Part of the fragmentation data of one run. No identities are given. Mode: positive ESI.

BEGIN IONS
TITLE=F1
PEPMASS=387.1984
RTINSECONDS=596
120.9878 7
168.0501 12
219.0008 7
283.1524 6
311.3038 6
341.1974 28
367.4219 8
385.2497 5
387.2003 100
END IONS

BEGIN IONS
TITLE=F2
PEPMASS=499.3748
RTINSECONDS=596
87.0439 3
104.9914 11
111.1082 3
119.0084 3
265.2787 5
284.1825 2
447.9999 4
457.2039 3
457.2845 3
457.3231 3
477.4104 2
494.9066 5
496.3899 3
496.5001 3
496.5747 8
497.2341 4
497.5768 7
499.3738 100
END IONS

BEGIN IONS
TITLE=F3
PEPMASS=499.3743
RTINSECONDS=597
98.9840 3
104.9920 38
171.0080 3
216.0005 3
226.9458 3
327.1080 3
377.1878 5
415.2413 5
439.3569 4
457.2815 7
457.3440 8
495.1100 3
496.3394 7
497.2061 3
497.2586 5
497.3467 4
497.3909 3
499.3715 100
END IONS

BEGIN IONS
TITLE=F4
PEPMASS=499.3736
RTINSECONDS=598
85.1034 5
86.1056 5
104.9912 22
175.1512 5
261.1747 7
295.2242 5
424.4572 4
437.2164 4
439.3491 8
475.8051 4
495.7924 5
496.2588 5
496.4453 5
496.5828 8
497.3490 12
497.4017 5
497.5485 4
499.3732 100
END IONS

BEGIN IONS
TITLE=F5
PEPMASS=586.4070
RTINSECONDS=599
149.1381 11
164.1580 12
266.2905 20
280.2984 22
281.2929 15
282.2762 13
298.3083 39
530.4420 11
548.5435 10
566.5491 48
567.5515 19
583.3681 17
583.4604 10
583.9086 11
584.0690 11
584.3901 11
584.5608 100
586.4150 62
END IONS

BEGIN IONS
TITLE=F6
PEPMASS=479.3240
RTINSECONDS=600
80.9419 5
98.9833 10
99.1128 3
109.1015 4
123.1155 3
124.9387 10
168.0357 3
222.0508 3
241.2466 4
241.2747 5
311.1357 6
343.2196 3
354.2325 3
431.3449 7
458.3731 3
477.3349 10
477.3929 3
479.3231 100
END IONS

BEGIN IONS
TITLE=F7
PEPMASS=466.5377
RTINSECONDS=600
97.0962 5
107.0650 6
163.1155 5
191.1790 7
242.2775 4
267.1401 5
283.2664 7
296.0121 4
307.1971 3
330.9278 10
409.1909 3
421.3358 6
423.2108 5
424.4428 4
464.5241 10
466.5353 100
END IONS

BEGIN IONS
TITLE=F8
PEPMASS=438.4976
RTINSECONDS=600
98.9843 30
107.0840 3
116.1055 2
172.1170 3
182.0265 4
214.2517 5
240.2747 5
267.1690 4
325.9898 3
374.0734 4
392.9839 5
405.3080 3
412.1780 2
433.4717 4
436.3815 3
438.5033 100
END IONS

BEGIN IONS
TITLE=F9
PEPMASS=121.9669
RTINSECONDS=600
94.0644 3
121.9650 100
END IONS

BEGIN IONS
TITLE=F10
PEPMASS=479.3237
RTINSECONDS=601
98.9849 11
116.9950 6
124.9294 4
140.0064 6
149.9796 4
160.0182 5
211.0482 5
297.0471 9
311.1313 4
349.1400 3
361.2650 5
409.1541 4
432.3560 4
433.3490 5
476.4327 9
477.3082 5
477.4555 7
479.3224 100
END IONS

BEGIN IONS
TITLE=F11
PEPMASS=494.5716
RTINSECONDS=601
87.9784 3
123.1136 2
175.1533 3
270.3179 4
354.3697 2
360.9717 2
389.2589 3
391.1925 3
436.3645 2
454.3363 2
457.3354 5
477.8023 2
479.5062 2
489.8187 3
491.3036 5
492.3083 2
492.5790 3
494.5652 100
END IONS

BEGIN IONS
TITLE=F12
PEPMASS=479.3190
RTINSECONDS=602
98.9842 14
124.9365 12
165.1047 5
169.1981 5
279.1131 3
302.2305 4
311.1282 7
347.1863 3
417.7080 5
431.3560 4
431.9557 3
432.3253 4
433.3522 3
465.0691 6
476.3362 3
477.3123 5
477.3639 3
479.3230 100
END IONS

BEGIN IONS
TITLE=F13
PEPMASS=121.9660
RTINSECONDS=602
121.0765 3
121.9341 3
121.9654 100
122.0719 11
122.0948 5
END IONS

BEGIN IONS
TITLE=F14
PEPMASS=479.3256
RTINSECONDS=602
98.9836 3
124.9350 6
133.0941 3
151.0206 3
169.0930 4
268.2911 3
311.1411 10
315.0901 4
350.2261 3
431.3683 6
435.3749 4
464.0547 5
475.6930 5
476.2920 3
476.4167 4
477.4041 3
477.4666 3
479.3231 100
END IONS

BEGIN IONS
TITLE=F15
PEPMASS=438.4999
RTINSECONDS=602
98.9845 17
151.1193 4
177.1659 3
241.0413 4
271.3040 3
310.9852 3
325.2550 3
326.0168 4
332.7502 7
371.1587 5
371.8333 2
379.2089 2
380.2070 3
436.2382 3
438.5062 100
END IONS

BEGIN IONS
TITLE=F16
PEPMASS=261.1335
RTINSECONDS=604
126.0261 8
158.9678 5
170.1099 14
178.1126 9
244.1232 7
261.1334 100
END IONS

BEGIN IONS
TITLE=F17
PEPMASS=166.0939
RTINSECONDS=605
84.0473 7
123.0770 4
124.0868 64
125.0720 19
125.0855 14
126.0849 4
148.0683 4
148.0891 11
149.0725 5
166.0977 100
END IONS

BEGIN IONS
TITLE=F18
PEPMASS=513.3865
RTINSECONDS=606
87.0439 17
89.0592 15
133.0873 18
135.1051 17
147.0390 28
148.0380 17
171.1315 18
175.1329 20
209.0369 16
328.8884 18
355.9844 18
369.3813 22
451.4330 26
510.3650 21
510.4648 17
511.2244 26
511.3983 21
513.3892 100
END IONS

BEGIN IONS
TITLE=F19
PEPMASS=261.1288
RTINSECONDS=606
90.9773 6
137.0692 9
207.1494 9
210.0053 6
218.0941 6
234.1251 5
244.1301 5
259.1179 4
261.1296 100
END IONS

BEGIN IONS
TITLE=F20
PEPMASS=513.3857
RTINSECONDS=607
85.0268 49
177.1151 83
209.0418 34
220.0688 100
256.2622 42
283.1737 69
284.1746 44
305.1990 32
371.9396 27
395.2919 61
425.9269 58
443.1350 37
453.3777 49
466.1881 49
469.3118 49
509.2638 34
511.2721 58
511.7465 44
END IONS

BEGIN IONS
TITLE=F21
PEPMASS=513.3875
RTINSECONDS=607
81.0681 10
89.0611 13
124.0846 10
147.0162 10
147.0381 20
205.1075 8
235.2342 10
249.1779 9
367.1295 9
422.3813 13
466.9685 9
469.3187 15
470.3251 8
510.5820 14
511.2867 8
511.3294 22
511.4014 12
513.3873 100
END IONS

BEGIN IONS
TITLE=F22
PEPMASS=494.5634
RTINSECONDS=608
98.9856 4
132.9659 2
158.9656 5
217.0687 4
244.2481 3
266.2798 3
305.9061 4
326.2136 2
419.1904 3
423.1182 2
427.0057 3
437.2032 8
448.9434 3
453.3232 5
490.7828 3
492.5474 3
492.8889 5
494.5679 100
END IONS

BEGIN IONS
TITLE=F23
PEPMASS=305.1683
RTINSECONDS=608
87.9795 54
91.0540 18
92.0578 26
212.2475 100
213.2452 35
263.2483 12
303.1292 18
END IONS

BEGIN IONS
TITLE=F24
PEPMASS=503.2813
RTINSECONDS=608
145.0484 6
227.2019 4
242.2875 4
259.9524 5
293.0483 5
299.2678 6
364.9753 5
400.2411 6
429.2901 5
443.7840 6
457.2779 9
476.2704 4
500.3659 11
500.4001 4
501.3340 16
501.3875 13
501.4885 5
503.2828 100
END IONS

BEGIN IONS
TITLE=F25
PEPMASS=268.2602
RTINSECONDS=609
90.9782 19
97.1004 21
143.0928 28
226.1209 14
226.2555 43
235.1510 14
268.2603 100
END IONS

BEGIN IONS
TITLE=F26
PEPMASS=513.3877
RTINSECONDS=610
133.0224 58
251.1259 14
257.2640 17
261.1678 15
269.2480 13
299.2415 15
370.3698 16
372.3542 14
393.1360 24
411.2609 18
443.9804 10
465.3358 10
466.9678 12
470.0179 20
510.3989 14
510.5298 23
513.3917 100
END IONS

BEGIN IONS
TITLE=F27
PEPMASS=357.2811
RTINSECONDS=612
135.0791 9
149.1290 9
161.1307 16
162.1359 7
163.1485 15
166.0045 7
175.1427 7
209.1551 7
215.1786 8
216.1912 8
217.1987 13
247.1731 10
295.2393 8
301.2115 8
321.2330 9
339.2593 12
355.2783 26
357.2827 100
END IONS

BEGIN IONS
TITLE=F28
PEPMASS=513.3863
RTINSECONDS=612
133.0229 45
139.0718 17
205.1095 27
228.9832 22
229.2195 18
329.1952 19
366.9660 20
386.0923 22
426.3401 19
427.2701 17
452.1375 31
457.3311 29
468.9867 25
469.3213 26
472.4814 22
484.2608 25
510.4311 21
513.3817 100
END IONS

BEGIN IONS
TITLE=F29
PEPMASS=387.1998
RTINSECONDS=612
171.0135 6
195.0986 6
236.9955 9
251.0087 7
341.1906 26
344.3292 6
349.1020 7
369.1908 8
385.2554 39
385.3037 29
387.2011 100
END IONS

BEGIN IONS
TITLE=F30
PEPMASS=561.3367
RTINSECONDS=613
87.0422 6
124.0888 5
199.9743 3
248.2030 3
257.1330 5
285.1366 6
329.2475 3
457.2804 9
485.2961 3
490.9733 3
513.3696 4
515.3212 6
516.3163 3
517.3248 5
558.3924 7
559.2076 9
559.3851 100
559.5135 20
END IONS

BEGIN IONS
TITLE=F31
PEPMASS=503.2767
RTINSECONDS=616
256.2613 7
360.4105 21
399.2174 5
400.2445 5
418.9912 5
427.2345 5
457.2330 5
457.2876 10
473.3423 5
490.7705 6
499.3653 5
501.2329 5
501.3327 13
501.3780 4
503.2810 100
END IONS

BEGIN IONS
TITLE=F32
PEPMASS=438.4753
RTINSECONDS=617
85.1005 13
87.0407 18
98.9841 100
138.9722 14
174.1776 40
186.1899 14
231.1419 13
233.0346 38
267.1637 17
285.2275 21
312.2685 14
317.1725 16
354.9688 14
379.2019 17
421.3552 19
436.4487 18
END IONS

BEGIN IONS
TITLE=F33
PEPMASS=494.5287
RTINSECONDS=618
110.1039 97
116.9950 100
151.0938 86
165.0697 81
167.1142 61
177.0093 72
190.0962 75
208.0729 53
209.1880 64
221.2039 78
242.2773 78
243.2987 75
318.8086 92
340.3639 53
437.2011 92
457.3441 67
492.1571 72
492.4801 81
END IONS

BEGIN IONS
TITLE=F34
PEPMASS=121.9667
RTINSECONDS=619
90.9349 6
121.9657 100
END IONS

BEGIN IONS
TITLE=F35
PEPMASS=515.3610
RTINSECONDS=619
101.0733 7
102.9910 4
214.1599 4
307.8033 4
356.2768 5
380.1987 5
451.9713 8
473.2553 7
487.3175 4
512.3271 6
512.3756 4
512.4640 11
513.2720 7
513.3452 10
513.3948 5
513.5210 8
515.3583 100
END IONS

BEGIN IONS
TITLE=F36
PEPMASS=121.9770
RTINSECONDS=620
121.0998 3
121.9656 100
122.0964 12
END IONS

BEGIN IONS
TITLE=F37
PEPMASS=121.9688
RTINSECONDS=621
80.9380 2
83.0243 3
95.0610 3
108.0656 3
121.9659 100
END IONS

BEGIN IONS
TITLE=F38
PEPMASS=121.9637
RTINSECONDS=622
93.5714 3
121.9662 100
END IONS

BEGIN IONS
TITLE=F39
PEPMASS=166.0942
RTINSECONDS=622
124.0871 100
125.0801 5
END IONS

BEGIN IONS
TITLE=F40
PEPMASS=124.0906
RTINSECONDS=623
83.0587 1
83.0826 1
84.0574 1
107.0628 1
108.0742 1
124.0871 100
END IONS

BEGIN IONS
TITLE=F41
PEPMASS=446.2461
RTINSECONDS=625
125.0286 25
140.0446 33
243.0538 35
263.0781 23
325.2744 30
341.2323 36
379.1933 27
399.2218 18
443.3391 56
444.2981 26
444.3368 26
444.4079 26
446.2477 100
END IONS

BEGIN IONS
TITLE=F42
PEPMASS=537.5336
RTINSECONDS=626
95.0888 4
101.0702 4
281.0423 8
281.2910 9
282.2788 100
283.2826 11
284.2890 7
299.3023 29
309.3386 6
330.9832 4
412.7893 4
418.2452 4
467.3874 5
468.4178 4
516.2552 8
523.4944 5
535.3094 8
537.5383 60
END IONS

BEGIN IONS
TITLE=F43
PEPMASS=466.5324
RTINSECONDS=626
93.0705 5
121.1023 4
153.1481 3
187.0400 4
213.1432 6
221.1134 3
226.9495 3
242.2847 4
256.2335 3
287.1986 3
293.0947 3
296.0933 3
297.8408 3
425.0163 5
463.1812 4
463.4419 6
464.5055 4
466.5373 100
END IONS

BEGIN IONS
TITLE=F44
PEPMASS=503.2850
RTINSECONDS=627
93.0669 5
327.3037 6
399.2188 8
437.2067 8
457.2510 8
457.2895 13
458.2711 5
500.3542 10
501.3373 29
501.4281 5
503.2844 100
END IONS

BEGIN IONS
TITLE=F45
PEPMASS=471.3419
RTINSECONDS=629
187.0399 54
203.1247 57
234.0257 37
331.3155 43
398.2213 50
405.1486 76
468.2546 43
468.3441 48
468.4088 39
468.5150 35
469.2487 100
END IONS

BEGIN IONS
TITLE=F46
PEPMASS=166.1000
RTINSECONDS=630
84.0451 7
108.0803 6
109.1070 10
124.0640 7
124.0858 100
125.0716 12
126.0500 4
148.0923 9
151.0091 5
166.0986 84
END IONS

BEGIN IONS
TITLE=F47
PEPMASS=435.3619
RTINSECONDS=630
98.9851 100
267.1643 9
308.1939 5
375.2192 4
433.1421 3
END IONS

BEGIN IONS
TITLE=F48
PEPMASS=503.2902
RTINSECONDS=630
84.0452 10
135.1190 6
227.1965 10
242.1095 5
262.2169 9
421.2163 5
447.4576 7
457.2703 11
457.3126 9
458.2822 5
465.3187 8
500.4041 6
501.2800 9
501.3399 44
501.3877 14
503.2864 100
END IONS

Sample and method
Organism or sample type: Homo sapiens
Instrument: maXis impact HD
Preparation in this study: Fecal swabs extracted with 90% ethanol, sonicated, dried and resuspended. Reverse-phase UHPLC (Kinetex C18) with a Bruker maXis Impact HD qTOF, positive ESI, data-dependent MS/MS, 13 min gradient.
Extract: 90% ethanol-water
Material: stool (fecal swab)
Method: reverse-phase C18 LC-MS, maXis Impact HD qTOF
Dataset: American Gut Phase 1 - Metabolomics
